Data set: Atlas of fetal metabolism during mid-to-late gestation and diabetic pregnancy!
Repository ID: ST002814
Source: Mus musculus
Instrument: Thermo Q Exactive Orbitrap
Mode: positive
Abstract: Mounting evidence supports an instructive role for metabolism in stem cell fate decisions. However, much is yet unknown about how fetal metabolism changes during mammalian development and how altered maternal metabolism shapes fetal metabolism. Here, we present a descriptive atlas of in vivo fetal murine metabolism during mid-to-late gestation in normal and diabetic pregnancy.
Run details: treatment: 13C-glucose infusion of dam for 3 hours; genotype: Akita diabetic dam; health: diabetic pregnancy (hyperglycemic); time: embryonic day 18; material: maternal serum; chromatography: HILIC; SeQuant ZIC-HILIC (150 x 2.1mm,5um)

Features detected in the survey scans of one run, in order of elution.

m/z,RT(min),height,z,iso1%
193.988,8.89,4.0e4,-,-
512.859,8.89,3.9e4,-,-
248.087,8.89,3.7e4,-,-
374.128,8.89,3.6e4,-,-
90.092,8.89,2.6e4,-,-
414.883,8.95,2.7e5,-,-
98.984,8.95,2.0e5,-,-
293.168,8.95,1.6e5,-,-
116.011,8.95,1.2e5,-,-
514.836,8.95,1.2e5,-,-
400.899,8.95,9.8e4,-,-
176.961,8.95,9.2e4,-,-
120.966,8.95,7.0e4,-,-
140.010,8.95,6.9e4,-,-
294.233,8.95,6.8e4,-,-
799.499,8.95,4.4e4,-,-
100.076,8.95,3.0e4,-,-
438.841,9.00,2.2e5,-,-
403.082,9.00,1.3e5,-,-
336.892,9.00,1.2e5,-,-
531.862,9.00,1.2e5,-,-
102.054,9.00,1.2e5,-,-
218.942,9.00,1.0e5,-,-
360.128,9.00,8.7e4,-,-
293.966,9.00,6.6e4,-,-
629.838,9.00,5.1e4,-,-
239.924,9.00,5.0e4,-,-
319.889,9.00,4.0e4,-,-
361.131,9.00,3.7e4,-,-
409.102,9.00,3.1e4,-,-
293.047,9.05,3.8e5,-,-
353.919,9.05,1.2e5,-,-
74.097,9.05,1.1e5,-,-
414.895,9.05,5.9e4,-,-
654.767,9.05,4.8e4,-,-
469.104,9.05,4.7e4,-,-
536.818,9.05,4.4e4,-,-
178.016,9.05,3.9e4,-,-
144.982,9.05,3.0e4,-,-
195.122,9.05,2.7e4,-,-
293.119,9.11,1.9e5,-,-
146.044,9.11,1.9e5,-,-
280.048,9.11,7.5e4,-,-
294.117,9.11,6.5e4,-,-
198.076,9.11,4.8e4,-,-
217.106,9.11,4.5e4,-,-
628.011,9.11,3.6e4,-,-
436.864,9.11,3.4e4,-,-
154.044,9.11,2.8e4,-,-
112.087,9.11,2.7e4,-,-
214.032,9.16,1.9e5,-,-
365.154,9.16,5.0e4,-,-
131.118,9.16,3.8e4,-,-
530.034,9.16,3.6e4,-,-
256.927,9.21,1.1e5,-,-
358.875,9.21,8.2e4,-,-
353.133,9.21,8.0e4,-,-
161.128,9.21,5.3e4,-,-
338.900,9.21,4.5e4,-,-
756.317,9.21,3.5e4,-,-
273.954,9.21,3.0e4,-,-
224.185,9.21,2.5e4,-,-
278.909,9.26,6.7e4,-,-
205.154,9.26,5.2e4,-,-
415.030,9.26,3.7e4,-,-
728.955,9.26,3.3e4,-,-
513.019,9.26,3.0e4,-,-
177.086,9.26,2.8e4,-,-
237.195,9.26,2.6e4,-,-
301.169,9.31,1.4e5,-,-
240.924,9.31,5.4e4,-,-
298.159,9.31,5.3e4,-,-
327.007,9.31,3.2e4,-,-
650.951,9.31,2.5e4,-,-
315.184,9.36,3.4e5,-,-
340.181,9.36,2.2e5,1,31
312.174,9.36,1.1e5,-,-
104.095,9.36,9.0e4,-,-
314.181,9.36,4.8e4,-,-
291.155,9.36,4.5e4,-,-
331.147,9.36,4.1e4,-,-
432.058,9.36,3.5e4,-,-
157.080,9.36,2.1e4,-,-
205.118,9.42,1.9e5,-,-
291.129,9.42,1.6e5,1,28
104.109,9.42,1.3e5,-,-
104.079,9.42,1.0e5,-,-
342.187,9.42,7.8e4,-,-
198.943,9.42,3.2e4,-,-
104.119,9.47,1.2e5,-,-
234.076,9.47,1.2e5,-,-
104.135,9.47,9.2e4,-,-
142.948,9.47,6.8e4,-,-
435.024,9.47,6.6e4,-,-
360.149,9.47,5.8e4,-,-
226.055,9.47,2.9e4,-,-
415.042,9.47,2.8e4,-,-
147.112,9.47,2.4e4,-,-
434.990,9.52,1.0e5,-,-
337.048,9.52,5.6e4,-,-
74.061,9.52,2.3e4,-,-
265.111,9.57,3.2e5,1,18
104.118,9.57,1.1e5,-,-
104.095,9.57,9.6e4,-,-
370.072,9.63,1.4e5,-,-
451.165,9.63,9.4e4,-,-
242.641,9.63,8.8e4,-,-
104.079,9.63,8.5e4,-,-
88.037,9.63,7.6e4,-,-
212.063,9.63,7.4e4,-,-
607.153,9.68,1.9e5,-,-
250.037,9.68,1.4e5,-,-
132.060,9.68,1.2e5,-,-
629.101,9.68,9.6e4,-,-
372.069,9.68,7.9e4,-,-
354.039,9.73,2.4e5,-,-
623.131,9.73,1.8e5,-,-
429.978,9.73,1.5e5,-,-
315.097,9.73,1.1e5,-,-
921.186,9.73,1.1e5,-,-
337.013,9.73,9.3e4,-,-
276.195,9.73,8.7e4,-,-
315.229,9.73,7.7e4,-,-
447.988,9.73,7.6e4,-,-
212.177,9.73,6.8e4,-,-
205.085,9.73,4.7e4,-,-
247.092,9.78,3.5e5,-,-
304.160,9.78,2.6e5,-,-
132.062,9.78,2.5e5,-,-
88.039,9.78,2.0e5,-,-
722.065,9.78,1.5e5,-,-
346.008,9.78,1.3e5,-,-
146.043,9.78,1.3e5,-,-
73.524,9.78,1.1e5,-,-
212.060,9.78,9.2e4,-,-
915.225,9.78,7.4e4,-,-
86.059,9.78,6.9e4,-,-
212.130,9.78,5.5e4,-,-
70.065,9.78,4.9e4,-,-
276.155,9.83,2.6e5,-,-
877.271,9.83,1.2e5,-,-
684.251,9.83,1.2e5,-,-
206.151,9.83,7.6e4,-,-
207.159,9.83,4.2e4,-,-
293.964,9.94,1.4e5,-,-
371.074,9.94,1.1e5,-,-
217.081,9.94,5.4e4,-,-
504.184,9.99,3.6e5,1,20
315.135,9.99,9.2e4,-,-
136.021,9.99,7.3e4,-,-
203.117,9.99,3.4e4,-,-
130.050,9.99,2.7e4,-,-
607.171,10.05,2.0e5,1,26
293.133,10.05,1.5e5,-,-
78.769,10.05,3.5e4,-,-
224.185,10.05,2.7e4,-,-
74.061,10.05,2.7e4,-,-
383.216,10.05,2.5e4,-,-
309.165,10.10,2.3e5,-,-
315.140,10.10,1.3e5,-,-
314.931,10.10,1.3e5,-,-
629.150,10.10,1.2e5,-,-
337.060,10.10,9.8e4,-,-
315.022,10.10,7.1e4,-,-
238.037,10.10,7.0e4,-,-
526.166,10.10,5.6e4,-,-
315.156,10.10,4.0e4,-,-
307.082,10.10,3.7e4,-,-
162.076,10.10,2.7e4,-,-
179.063,10.10,2.7e4,-,-
166.143,10.10,2.2e4,-,-
151.096,10.10,1.9e4,-,-
613.157,10.15,3.0e5,1,42
194.065,10.15,1.1e5,-,-
240.142,10.15,3.3e4,-,-
367.133,10.21,1.8e5,-,-
293.162,10.21,8.5e4,-,-
112.087,10.21,7.4e4,-,-
177.039,10.21,7.0e4,-,-
711.123,10.21,4.7e4,-,-
212.063,10.21,4.0e4,-,-
556.136,10.21,3.7e4,-,-
471.217,10.21,2.9e4,-,-
434.333,10.21,2.0e4,-,-
370.096,10.26,1.2e5,1,27
435.027,10.26,4.6e4,-,-
429.010,10.26,3.9e4,-,-
291.048,10.26,3.7e4,-,-
329.004,10.26,1.9e4,-,-
116.107,10.26,1.4e4,-,-
159.076,10.26,1.3e4,-,-
90.092,10.26,1.3e4,-,-
212.115,10.26,1.2e4,-,-
103.087,10.32,5.1e4,-,-
523.084,10.32,3.6e4,-,-
469.033,10.32,3.1e4,-,-
179.009,10.32,2.4e4,-,-
256.927,10.32,2.4e4,-,-
249.071,10.32,2.1e4,-,-
237.195,10.32,2.0e4,-,-
